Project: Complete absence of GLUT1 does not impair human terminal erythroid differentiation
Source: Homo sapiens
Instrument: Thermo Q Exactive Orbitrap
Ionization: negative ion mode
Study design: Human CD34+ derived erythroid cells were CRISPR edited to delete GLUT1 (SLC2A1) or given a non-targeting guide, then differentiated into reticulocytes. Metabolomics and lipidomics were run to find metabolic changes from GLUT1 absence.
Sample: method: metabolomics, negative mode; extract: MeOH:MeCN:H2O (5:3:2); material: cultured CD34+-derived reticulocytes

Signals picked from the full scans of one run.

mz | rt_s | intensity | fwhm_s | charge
112.9841 | 44 | 2.8e6 | 9 | 1
180.9720 | 44 | 3.5e5 | 8 | 1
248.9601 | 44 | 3.1e5 | 7 | 1
316.9477 | 44 | 1.1e5 | 6 | 1
99.0048 | 44 | 9.3e4 | 10 | -
346.9373 | 44 | 8.6e4 | 7 | -
128.9582 | 45 | 1.9e5 | 12 | -
264.9343 | 45 | 1.0e5 | 7 | -
84.9891 | 53 | 1.0e5 | 26 | -
134.8933 | 95 | 1.2e5 | 30 | -
359.1251 | 101 | 1.4e5 | 2 | 1
526.1654 | 101 | 2.1e5 | 2 | 1
203.0819 | 101 | 1.3e5 | 2 | 1
134.0599 | 102 | 1.4e5 | 2 | -
178.0501 | 102 | 8.3e4 | 2 | -
353.0491 | 103 | 5.9e5 | 2 | 1
187.0064 | 103 | 3.9e5 | 2 | 1
371.0595 | 103 | 2.7e5 | 2 | 1
168.9884 | 103 | 2.2e5 | 2 | -
307.1123 | 103 | 8.8e4 | 2 | 1
221.0815 | 103 | 4.6e5 | 2 | 1
192.0481 | 103 | 1.1e5 | 3 | -
245.1393 | 103 | 9.3e4 | 2 | -
171.1017 | 104 | 1.8e5 | 4 | 1
115.0751 | 104 | 1.3e5 | 3 | 1
313.1196 | 104 | 8.9e4 | 4 | 1
188.9709 | 105 | 1.1e5 | 23 | 1
174.9552 | 105 | 1.0e5 | 16 | -
172.9932 | 105 | 8.9e4 | 21 | -
248.0798 | 105 | 1.7e5 | 3 | 2
497.1675 | 105 | 8.8e4 | 2 | 1
299.0443 | 107 | 3.4e5 | 6 | -
121.0281 | 108 | 5.2e5 | 3 | 1
129.0907 | 108 | 1.7e5 | 7 | 1
83.0235 | 108 | 1.3e5 | 32 | -
583.3602 | 108 | 8.4e4 | 2 | 1
307.0651 | 108 | 8.1e4 | 7 | 1
239.0773 | 108 | 3.5e6 | 6 | 1
285.0831 | 108 | 8.2e5 | 6 | -
240.0769 | 108 | 2.5e5 | 6 | 1
221.0664 | 108 | 1.3e5 | 6 | -
339.0028 | 108 | 9.7e4 | 4 | 1
242.1759 | 109 | 3.4e5 | 2 | 1
112.9842 | 110 | 4.5e5 | 10 | -
275.0544 | 110 | 3.0e5 | 6 | -
299.0987 | 110 | 1.8e5 | 6 | 1
277.0512 | 110 | 1.2e5 | 6 | -
421.1869 | 110 | 1.1e5 | 1 | 1
165.0398 | 110 | 2.5e6 | 2 | 1
89.0229 | 110 | 3.4e5 | 15 | 1
149.0083 | 110 | 3.2e5 | 2 | -
126.9999 | 110 | 2.7e5 | 9 | -
166.0394 | 110 | 2.5e5 | 2 | 1
540.3307 | 110 | 2.0e5 | 4 | 1
211.0457 | 110 | 1.9e5 | 2 | -
225.0615 | 110 | 1.5e5 | 2 | -
114.9326 | 110 | 9.4e4 | 19 | -
157.1223 | 111 | 2.1e5 | 23 | -
117.9272 | 111 | 1.9e5 | 22 | 1
378.2415 | 111 | 1.1e5 | 6 | 1
237.0911 | 111 | 8.9e4 | 16 | -
223.0279 | 111 | 1.1e6 | 3 | 1
144.0442 | 111 | 6.5e5 | 2 | 1
241.0386 | 111 | 3.0e5 | 3 | -
224.0274 | 111 | 1.5e5 | 3 | 1
197.0600 | 111 | 1.2e5 | 18 | 1
221.1211 | 111 | 9.8e4 | 4 | 1
136.0391 | 112 | 9.2e4 | 3 | -
265.1478 | 113 | 1.5e6 | 2 | 1
297.1528 | 113 | 1.4e6 | 2 | 1
138.0183 | 113 | 1.4e5 | 4 | 1
151.0389 | 113 | 8.1e4 | 2 | -
221.1176 | 114 | 1.0e6 | 2 | 1
237.0980 | 114 | 1.0e5 | 10 | -
311.1685 | 115 | 3.1e6 | 2 | 1
309.1709 | 115 | 6.2e5 | 3 | 1
507.2725 | 115 | 1.3e5 | 2 | 1
379.1559 | 115 | 1.1e5 | 2 | 1
531.2726 | 115 | 1.0e5 | 2 | 1
659.1709 | 115 | 9.7e4 | 3 | 1
353.2000 | 116 | 1.6e5 | 3 | 1
533.2883 | 116 | 1.4e5 | 2 | 1
325.1841 | 116 | 2.6e6 | 2 | 1
162.0549 | 116 | 1.9e5 | 2 | -
464.3143 | 116 | 9.0e4 | 5 | 1
397.2261 | 116 | 8.7e4 | 1 | -
509.2880 | 117 | 1.4e5 | 2 | 1
407.2802 | 117 | 1.1e5 | 2 | -
293.1756 | 117 | 8.6e6 | 3 | 1
339.1996 | 117 | 1.8e6 | 2 | 1
236.1049 | 117 | 1.2e6 | 2 | 1
221.1540 | 117 | 7.9e5 | 2 | 1
220.1460 | 117 | 2.2e5 | 2 | -
361.1632 | 117 | 1.9e5 | 2 | 1
587.3587 | 117 | 1.1e5 | 1 | -
599.3199 | 117 | 1.6e6 | 2 | 1
524.2989 | 117 | 2.5e5 | 2 | 1
329.1523 | 117 | 2.1e5 | 2 | 1
277.1806 | 117 | 1.8e5 | 2 | 1
356.1713 | 117 | 1.7e5 | 2 | 1
337.2053 | 117 | 9.8e4 | 2 | -
473.2822 | 118 | 6.5e5 | 2 | 1
309.1706 | 118 | 6.2e5 | 2 | 1
317.1788 | 118 | 1.2e5 | 2 | -
417.2104 | 118 | 1.1e5 | 2 | -
297.0469 | 118 | 5.8e5 | 2 | -
217.0864 | 118 | 5.2e5 | 2 | 1
298.0458 | 118 | 1.1e5 | 2 | -
299.0436 | 118 | 8.2e4 | 3 | 1
351.0724 | 119 | 2.2e5 | 2 | 1
365.0880 | 119 | 9.1e4 | 2 | 1
255.0791 | 119 | 8.0e4 | 2 | -
143.1063 | 120 | 1.8e7 | 2 | 1
489.2772 | 120 | 1.2e5 | 2 | 1
192.0657 | 120 | 9.6e4 | 2 | -
473.4026 | 120 | 2.3e5 | 2 | 1
211.0944 | 120 | 1.3e5 | 2 | -
836.5437 | 120 | 1.0e5 | 5 | 1
838.5595 | 120 | 1.0e5 | 5 | 1
223.0276 | 120 | 2.5e7 | 2 | -
240.0581 | 120 | 4.2e6 | 2 | 1
224.0269 | 120 | 3.4e6 | 2 | 1
225.0246 | 120 | 2.4e6 | 2 | 1
91.0205 | 120 | 4.2e5 | 2 | -
265.1807 | 120 | 3.6e5 | 2 | 1
74.9892 | 120 | 2.0e5 | 2 | -
247.1698 | 120 | 1.7e5 | 2 | 1
149.0081 | 120 | 1.7e5 | 2 | -
313.0784 | 120 | 1.6e5 | 2 | 1
239.0591 | 121 | 3.3e7 | 2 | -
241.0561 | 121 | 3.4e6 | 2 | 1
810.5289 | 121 | 1.1e6 | 5 | 1
826.5602 | 121 | 1.7e5 | 7 | 1
808.5134 | 121 | 1.4e5 | 5 | 1
285.0649 | 121 | 1.2e5 | 2 | -
802.5603 | 121 | 8.5e4 | 8 | 1
747.5659 | 121 | 2.1e5 | 8 | 1
834.5289 | 121 | 1.7e5 | 5 | 1
804.5762 | 121 | 1.6e5 | 7 | 1
431.2202 | 122 | 8.7e5 | 2 | 1
458.2394 | 122 | 3.9e5 | 2 | 1
395.2435 | 122 | 4.7e6 | 2 | 1
465.3039 | 122 | 1.2e6 | 2 | 1
393.2282 | 122 | 1.4e5 | 2 | 1
223.1333 | 122 | 1.0e6 | 2 | 1
239.1284 | 122 | 3.4e5 | 2 | 1
195.1381 | 122 | 1.9e5 | 2 | 1
351.2173 | 123 | 1.2e5 | 1 | -
249.1492 | 123 | 1.2e5 | 2 | -
209.1539 | 124 | 5.3e5 | 2 | 1
89.0228 | 124 | 1.3e5 | 5 | -
371.0657 | 124 | 5.2e5 | 3 | 1
167.0190 | 124 | 1.0e5 | 2 | -
157.1221 | 125 | 1.5e6 | 2 | 1
211.1332 | 125 | 2.2e5 | 2 | 1
277.1804 | 125 | 1.5e8 | 2 | 1
685.4534 | 125 | 3.1e5 | 2 | 1
419.1512 | 125 | 2.9e5 | 2 | 1
205.1587 | 125 | 2.5e5 | 1 | 1
313.1576 | 125 | 2.4e5 | 1 | 1
365.2644 | 125 | 2.2e5 | 2 | 1
817.5028 | 125 | 1.9e5 | 1 | 1
577.3508 | 125 | 1.7e5 | 2 | 1
750.5440 | 125 | 1.6e5 | 4 | -
325.1846 | 125 | 1.3e5 | 1 | -
231.1746 | 125 | 1.1e5 | 2 | -
194.0813 | 125 | 9.6e4 | 2 | -
607.4763 | 125 | 9.5e4 | 2 | 1
716.5237 | 125 | 8.8e4 | 3 | -
766.5386 | 125 | 8.7e4 | 2 | -
593.3249 | 125 | 8.4e4 | 1 | -
751.5748 | 125 | 8.0e4 | 1 | -
377.1059 | 126 | 5.1e5 | 1 | 1
275.1652 | 126 | 3.1e5 | 2 | 1
429.2132 | 126 | 1.8e5 | 1 | -
446.1702 | 126 | 1.4e5 | 3 | 1
583.3851 | 126 | 1.3e5 | 1 | 1
265.1479 | 126 | 1.2e5 | 2 | -
312.1491 | 126 | 1.1e5 | 1 | -
233.1900 | 126 | 8.8e4 | 2 | -
793.5029 | 127 | 9.2e4 | 2 | 1
345.1679 | 127 | 8.1e4 | 3 | -
225.1490 | 127 | 2.7e5 | 3 | 1
92.0200 | 127 | 3.2e5 | 1 | 1
263.1651 | 127 | 1.4e5 | 2 | 1
819.5185 | 127 | 8.4e4 | 3 | 1
313.0783 | 128 | 2.5e7 | 2 | 1
91.0205 | 128 | 9.3e6 | 2 | 1
297.0469 | 128 | 6.7e6 | 2 | -
298.0460 | 128 | 1.3e6 | 2 | 1
299.0437 | 128 | 9.1e5 | 2 | -
74.9891 | 128 | 5.3e5 | 2 | -
316.0745 | 128 | 4.8e5 | 2 | 1
349.0551 | 128 | 1.8e5 | 2 | 1
317.0713 | 128 | 1.6e5 | 2 | -
92.9997 | 128 | 9.1e4 | 2 | -
365.1639 | 128 | 2.3e5 | 16 | -
391.2868 | 128 | 1.1e5 | 2 | 1
359.0839 | 128 | 9.0e4 | 2 | -
257.1756 | 128 | 8.9e4 | 1 | -
171.1379 | 129 | 2.2e6 | 2 | 1
329.1609 | 129 | 1.8e5 | 2 | -
375.1664 | 129 | 9.4e4 | 2 | -
501.4343 | 129 | 9.1e4 | 2 | 1
89.0228 | 130 | 1.0e5 | 3 | -
795.5182 | 130 | 8.6e4 | 4 | 1
295.2277 | 130 | 1.7e5 | 3 | 1
271.2278 | 130 | 1.6e5 | 2 | 1
269.2121 | 131 | 2.3e5 | 3 | 1
411.1695 | 131 | 1.3e5 | 19 | 1
500.2781 | 132 | 1.3e5 | 3 | 1
273.1347 | 132 | 3.3e5 | 2 | 1
599.3589 | 132 | 2.2e5 | 2 | 1
233.1542 | 133 | 9.5e5 | 2 | 1
185.1537 | 134 | 3.1e5 | 3 | 1
297.2433 | 134 | 1.3e5 | 4 | 1
165.0396 | 134 | 6.2e7 | 1 | 1
149.0082 | 134 | 1.0e7 | 1 | 1
166.0392 | 134 | 6.3e6 | 1 | 1
150.0078 | 134 | 1.1e6 | 1 | 1
423.0738 | 134 | 4.4e5 | 1 | 1
74.9891 | 134 | 3.6e5 | 1 | -
91.0204 | 134 | 3.4e5 | 3 | -
387.0971 | 134 | 2.2e5 | 1 | 1
225.0614 | 134 | 1.4e5 | 1 | -
433.1023 | 134 | 1.1e5 | 1 | 1
169.0336 | 134 | 8.3e4 | 1 | -
797.5335 | 135 | 1.2e5 | 6 | 1
539.3381 | 135 | 1.1e5 | 2 | -
771.5181 | 135 | 1.0e5 | 5 | 1
429.2130 | 136 | 3.1e5 | 5 | 1
89.0228 | 136 | 1.5e5 | 7 | -
335.1503 | 136 | 1.1e5 | 2 | -
495.1825 | 137 | 2.6e5 | 2 | 1
470.2608 | 137 | 1.8e5 | 29 | -
522.2014 | 137 | 1.4e5 | 2 | 1
445.2385 | 137 | 1.4e5 | 33 | 1
403.2884 | 137 | 9.6e4 | 17 | -
205.1590 | 137 | 5.9e6 | 2 | 1
305.1972 | 137 | 3.1e6 | 15 | 1
365.2182 | 137 | 1.2e6 | 14 | 1
351.2027 | 137 | 9.6e5 | 18 | 1
453.2708 | 137 | 4.7e5 | 28 | 1
143.1064 | 137 | 2.7e5 | 35 | -
449.2943 | 137 | 2.3e5 | 27 | 1
441.1952 | 137 | 1.8e5 | 2 | 1
114.9326 | 137 | 1.6e5 | 4 | -
425.1851 | 137 | 1.6e5 | 17 | -
377.2902 | 137 | 1.1e5 | 43 | -
250.1445 | 137 | 3.0e5 | 1 | 1
377.2994 | 137 | 1.2e5 | 42 | -
295.2276 | 137 | 9.5e4 | 3 | 1
467.2862 | 138 | 5.1e5 | 27 | 1
407.2652 | 138 | 3.9e5 | 28 | -
443.2419 | 138 | 3.6e5 | 35 | -
539.3384 | 138 | 1.3e5 | 2 | 1
199.1695 | 139 | 2.3e6 | 2 | 1
529.4654 | 139 | 1.6e5 | 2 | 1
299.2589 | 139 | 1.4e5 | 3 | 1
297.2433 | 140 | 2.4e5 | 3 | 1
112.9841 | 140 | 1.6e5 | 9 | -
341.1738 | 140 | 1.3e5 | 16 | -
91.0204 | 140 | 1.1e5 | 3 | -
885.5498 | 142 | 6.4e5 | 5 | 1
299.2015 | 142 | 1.5e5 | 2 | 1
225.1854 | 142 | 1.3e5 | 2 | 1
135.8934 | 142 | 3.7e5 | 11 | -
575.1745 | 142 | 9.0e4 | 2 | 1
239.0592 | 143 | 2.1e7 | 2 | 1
223.0277 | 143 | 1.6e7 | 2 | 1
165.0397 | 143 | 9.5e6 | 2 | 1
240.0581 | 143 | 2.7e6 | 2 | 1
224.0272 | 143 | 2.1e6 | 2 | 1
149.0083 | 143 | 1.7e6 | 2 | 1
166.0393 | 143 | 9.7e5 | 2 | 1
497.0925 | 143 | 5.1e5 | 2 | 1
91.0205 | 143 | 2.7e5 | 2 | -
150.0079 | 143 | 1.5e5 | 2 | -
507.1211 | 143 | 1.5e5 | 2 | 1
408.2678 | 144 | 1.0e5 | 26 | -
389.3091 | 145 | 1.1e7 | 60 | 1
375.2934 | 145 | 4.5e6 | 43 | 1
519.3902 | 145 | 8.8e5 | 40 | 1
687.5784 | 145 | 3.5e5 | 38 | -
617.4819 | 145 | 1.3e5 | 40 | 1
417.3405 | 145 | 1.2e5 | 58 | -
444.2445 | 145 | 1.0e5 | 33 | -
535.4070 | 145 | 9.6e4 | 45 | -
701.5941 | 146 | 4.6e5 | 35 | -
213.1853 | 146 | 4.5e5 | 2 | 1
718.4172 | 146 | 2.7e5 | 2 | 1
429.2130 | 146 | 2.2e5 | 2 | -
365.3422 | 146 | 1.1e5 | 5 | 1
641.5725 | 146 | 1.1e5 | 35 | 1
237.0910 | 146 | 8.0e4 | 33 | 1
655.4214 | 146 | 2.6e6 | 2 | 1
691.3981 | 146 | 5.7e5 | 2 | 1
738.5081 | 146 | 4.0e5 | 18 | -
688.5812 | 146 | 1.7e5 | 39 | 1
818.5914 | 146 | 8.6e4 | 31 | -
653.4059 | 146 | 8.6e4 | 2 | 1
277.2171 | 147 | 1.2e5 | 3 | 1
171.1016 | 148 | 1.8e5 | 2 | 1
327.2328 | 148 | 9.5e4 | 2 | 1
347.2590 | 148 | 9.5e4 | 2 | 1
239.2012 | 149 | 8.3e4 | 3 | 1
559.3458 | 149 | 8.9e4 | 2 | 1
764.5235 | 152 | 2.7e5 | 18 | 1
702.5969 | 152 | 2.5e5 | 36 | -
739.5111 | 152 | 1.9e5 | 19 | 1
887.5654 | 152 | 1.3e5 | 5 | 1
329.2880 | 152 | 9.8e4 | 67 | 1
303.2328 | 153 | 1.7e6 | 2 | 1
557.4967 | 153 | 1.7e5 | 2 | 1
227.2011 | 154 | 3.0e6 | 2 | 1
253.2170 | 156 | 7.3e5 | 3 | 1
507.3475 | 157 | 1.1e5 | 2 | 1
91.0204 | 158 | 1.5e5 | 2 | -
239.0592 | 158 | 3.5e6 | 2 | 1
223.0277 | 158 | 2.7e6 | 2 | 1
313.0784 | 158 | 1.0e6 | 2 | -
91.0204 | 158 | 4.9e5 | 2 | -
240.0580 | 158 | 4.7e5 | 2 | 1
224.0273 | 158 | 3.6e5 | 2 | 1
297.0469 | 158 | 2.5e5 | 2 | -
314.0775 | 158 | 2.1e5 | 2 | -
571.1112 | 158 | 1.4e5 | 2 | 1
315.0749 | 158 | 1.2e5 | 2 | -
311.2954 | 158 | 1.1e5 | 4 | 1
279.2326 | 159 | 4.8e6 | 2 | 1
609.5281 | 159 | 9.8e4 | 2 | 1
810.5291 | 160 | 3.8e5 | 29 | -
242.2202 | 160 | 1.4e5 | 2 | -
812.5413 | 160 | 9.7e4 | 20 | -
241.2169 | 163 | 1.4e6 | 2 | 1
305.2485 | 164 | 5.3e5 | 2 | 1
816.5766 | 164 | 8.4e4 | 26 | -
112.9841 | 167 | 1.5e5 | 33 | -
305.2485 | 168 | 2.2e5 | 2 | 1
331.2642 | 169 | 1.3e5 | 2 | 1
267.2328 | 170 | 2.6e5 | 3 | 1
134.8932 | 171 | 4.5e6 | 13 | -
136.8903 | 171 | 1.3e6 | 13 | -
137.8905 | 171 | 1.6e5 | 13 | -
704.5688 | 172 | 9.7e4 | 8 | 1
587.3391 | 172 | 1.6e5 | 6 | -
589.3361 | 172 | 8.3e4 | 6 | 1
187.0966 | 175 | 9.1e4 | 4 | 1
255.2325 | 176 | 3.6e7 | 2 | 1
585.5281 | 176 | 8.9e5 | 2 | 1
135.8934 | 176 | 5.2e5 | 13 | -
429.2129 | 176 | 3.4e5 | 1 | 1
355.1582 | 176 | 3.1e5 | 1 | 1
132.8988 | 176 | 2.3e5 | 13 | -
351.2204 | 176 | 1.1e5 | 2 | 1
729.6251 | 176 | 8.9e4 | 2 | 1
281.2483 | 178 | 4.4e6 | 2 | 1
611.5437 | 178 | 8.6e4 | 2 | 1
722.5131 | 181 | 1.6e5 | 18 | 1
536.3806 | 181 | 8.0e4 | 45 | -
381.2285 | 182 | 1.3e5 | 2 | 1
269.2485 | 186 | 7.1e5 | 3 | 1
333.2798 | 189 | 9.9e4 | 2 | 1
269.2485 | 190 | 9.9e5 | 2 | 1
367.2614 | 191 | 2.8e5 | 46 | 1
366.2680 | 191 | 1.6e5 | 46 | -
136.8903 | 194 | 1.4e6 | 2 | -
135.8934 | 194 | 4.9e5 | 2 | -
132.8988 | 194 | 2.3e5 | 2 | -
429.2131 | 194 | 2.1e5 | 2 | 1
137.8905 | 194 | 1.5e5 | 2 | -
118.9254 | 199 | 1.2e5 | 35 | -
365.2645 | 207 | 7.6e5 | 47 | -
613.5593 | 207 | 4.4e5 | 3 | 1
379.2520 | 207 | 1.3e5 | 3 | 1
339.1998 | 207 | 9.1e4 | 45 | 1
283.2639 | 208 | 2.0e7 | 3 | 1
265.1477 | 209 | 2.0e5 | 45 | -
311.1686 | 209 | 1.7e5 | 46 | -
325.1841 | 209 | 1.7e5 | 45 | -
343.1705 | 215 | 9.1e4 | 21 | -
132.8665 | 215 | 1.6e5 | 24 | -
134.8636 | 215 | 8.1e4 | 24 | -
951.5758 | 216 | 2.1e5 | 3 | 1
915.5992 | 216 | 1.4e5 | 2 | 1
365.1639 | 221 | 9.1e4 | 6 | 1
87.0072 | 222 | 1.5e5 | 7 | -
116.9270 | 222 | 1.2e7 | 12 | -
533.4059 | 222 | 1.3e6 | 5 | 1
117.9272 | 222 | 1.2e6 | 15 | 1
509.3613 | 222 | 1.2e6 | 28 | 1
305.1972 | 222 | 9.0e5 | 5 | 1
158.9379 | 222 | 7.2e5 | 41 | 1
473.3848 | 222 | 6.4e5 | 5 | 1
114.9326 | 222 | 6.1e5 | 8 | -
83.0235 | 222 | 5.3e5 | 11 | -
239.0772 | 222 | 4.0e5 | 16 | -
365.2183 | 222 | 3.1e5 | 5 | 1
341.1738 | 222 | 2.3e5 | 21 | -
118.9254 | 222 | 2.2e5 | 8 | -
